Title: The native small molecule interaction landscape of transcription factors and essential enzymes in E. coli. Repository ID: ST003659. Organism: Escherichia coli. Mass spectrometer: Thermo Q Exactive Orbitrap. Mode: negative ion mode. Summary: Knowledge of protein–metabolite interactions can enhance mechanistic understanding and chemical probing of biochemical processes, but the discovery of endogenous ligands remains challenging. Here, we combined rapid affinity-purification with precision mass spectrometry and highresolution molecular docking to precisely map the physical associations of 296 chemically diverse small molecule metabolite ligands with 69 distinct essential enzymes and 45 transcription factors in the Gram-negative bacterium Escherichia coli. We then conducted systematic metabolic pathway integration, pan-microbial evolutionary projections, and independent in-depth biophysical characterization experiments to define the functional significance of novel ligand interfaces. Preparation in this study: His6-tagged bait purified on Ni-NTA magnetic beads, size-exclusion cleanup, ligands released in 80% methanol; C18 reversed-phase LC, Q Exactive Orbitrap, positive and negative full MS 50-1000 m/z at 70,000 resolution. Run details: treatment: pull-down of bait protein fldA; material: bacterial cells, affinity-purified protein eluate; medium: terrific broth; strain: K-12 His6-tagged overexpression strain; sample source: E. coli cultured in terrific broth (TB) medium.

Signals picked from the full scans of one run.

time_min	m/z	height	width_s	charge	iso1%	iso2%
1.05	386.924	4.0e5	9	-	-	-
1.05	529.893	3.7e5	7	-	-	-
1.05	469.171	3.3e5	6	-	-	-
1.05	595.865	2.6e5	7	-	-	-
1.05	242.176	2.6e5	9	-	-	-
1.05	250.108	2.6e5	7	-	-	-
1.05	140.107	2.2e5	9	-	-	-
1.05	488.928	2.1e5	6	-	-	-
1.05	109.996	1.8e5	9	-	-	-
1.05	232.965	1.8e5	12	-	-	-
1.05	448.935	1.8e5	5	-	-	-
1.05	283.083	1.7e5	8	-	-	-
1.05	735.754	1.7e5	10	-	-	-
1.05	491.917	1.6e5	5	-	-	-
1.05	283.118	1.6e5	8	-	-	-
1.05	207.138	1.4e5	6	-	-	-
1.05	198.983	1.3e5	6	-	-	-
1.07	135.044	9.7e6	9	1	8	-
1.07	318.937	2.8e6	9	-	-	-
1.07	358.929	2.7e6	8	-	-	-
1.07	143.106	1.4e6	12	1	9	-
1.07	321.925	1.3e6	11	-	-	-
1.07	184.097	8.1e5	11	-	-	-
1.07	426.917	5.6e5	9	-	-	-
1.07	988.646	5.1e5	16	-	-	-
1.07	269.969	5.1e5	11	-	-	-
1.07	167.019	4.9e5	11	-	-	-
1.07	292.958	4.1e5	9	-	-	-
1.07	492.889	3.8e5	9	-	-	-
1.07	335.941	3.8e5	11	-	-	-
1.07	320.952	3.5e5	9	-	-	-
1.07	218.949	2.9e5	19	-	-	-
1.07	463.921	2.4e5	7	-	-	-
1.07	129.091	2.2e5	36	-	-	-
1.07	272.958	1.9e5	10	-	-	-
1.07	154.993	1.9e5	12	-	-	-
1.07	674.274	1.9e5	7	-	-	-
1.07	926.681	1.9e5	13	-	-	-
1.07	241.974	1.8e5	7	-	-	-
1.07	710.746	1.7e5	16	-	-	-
1.07	295.946	1.6e5	7	-	-	-
1.07	108.995	1.6e5	12	-	-	-
1.07	635.857	1.5e5	6	-	-	-
1.07	577.801	1.5e5	14	-	-	-
1.09	227.958	5.2e6	12	-	-	-
1.09	424.901	2.1e6	8	-	-	-
1.09	571.831	1.9e6	9	-	-	-
1.09	464.893	1.7e6	8	-	-	-
1.09	255.954	1.7e6	11	-	-	-
1.09	611.823	1.4e6	8	-	-	-
1.09	530.865	1.3e6	8	-	-	-
1.09	361.918	1.3e6	9	-	-	-
1.09	677.795	1.1e6	8	-	-	-
1.09	823.752	1.0e6	7	-	-	-
1.09	783.759	9.6e5	7	-	-	-
1.09	176.975	9.5e5	10	-	-	-
1.09	717.788	8.8e5	8	-	-	-
1.09	171.138	8.3e5	19	-	-	-
1.09	121.031	7.7e5	13	-	-	-
1.09	570.858	7.5e5	8	-	-	-
1.09	467.882	6.8e5	10	-	-	-
1.09	636.830	6.1e5	8	-	-	-
1.09	398.922	5.2e5	8	-	-	-
1.09	747.739	4.4e5	13	1	33	-
1.09	889.723	4.2e5	7	-	-	-
1.09	739.256	4.1e5	9	2	70	-
1.09	324.914	4.0e5	10	-	-	-
1.09	800.721	4.0e5	12	-	-	-
1.09	676.822	3.8e5	8	-	-	-
1.09	853.703	3.7e5	13	-	-	-
1.09	639.819	3.6e5	8	-	-	-
1.09	375.933	3.6e5	9	-	-	-
1.09	995.687	3.6e5	7	-	-	-
1.09	930.202	3.5e5	6	-	-	-
1.09	742.795	3.4e5	8	-	-	-
1.09	441.905	3.4e5	8	-	-	-
1.09	848.759	3.3e5	7	-	-	-
1.09	216.968	3.2e5	9	-	-	-
1.09	1098.653	3.1e5	9	-	-	-
1.09	944.019	3.0e5	6	-	-	-
1.09	532.882	2.9e5	8	-	-	-
1.09	906.685	2.8e5	10	-	-	-
1.09	776.717	2.8e5	16	-	-	-
1.09	242.947	2.8e5	10	-	-	-
1.09	438.914	2.6e5	9	-	-	-
1.09	169.031	2.6e5	5	-	-	-
1.09	1035.680	2.4e5	8	-	-	-
1.09	1076.643	2.4e5	7	-	-	-
1.09	966.666	2.4e5	15	-	-	-
1.09	598.853	2.1e5	7	-	-	-
1.09	983.185	2.1e5	7	-	-	-
1.09	959.666	2.1e5	9	-	-	-
1.09	481.899	2.1e5	8	-	-	-
1.09	879.365	2.1e5	6	-	-	-
1.09	895.698	2.0e5	8	3	85	-
1.09	964.683	2.0e5	9	-	-	-
1.09	984.172	1.9e5	7	2	122	-
1.09	642.780	1.8e5	10	-	-	-
1.09	836.742	1.7e5	7	-	-	-
1.09	127.000	1.7e5	11	-	-	-
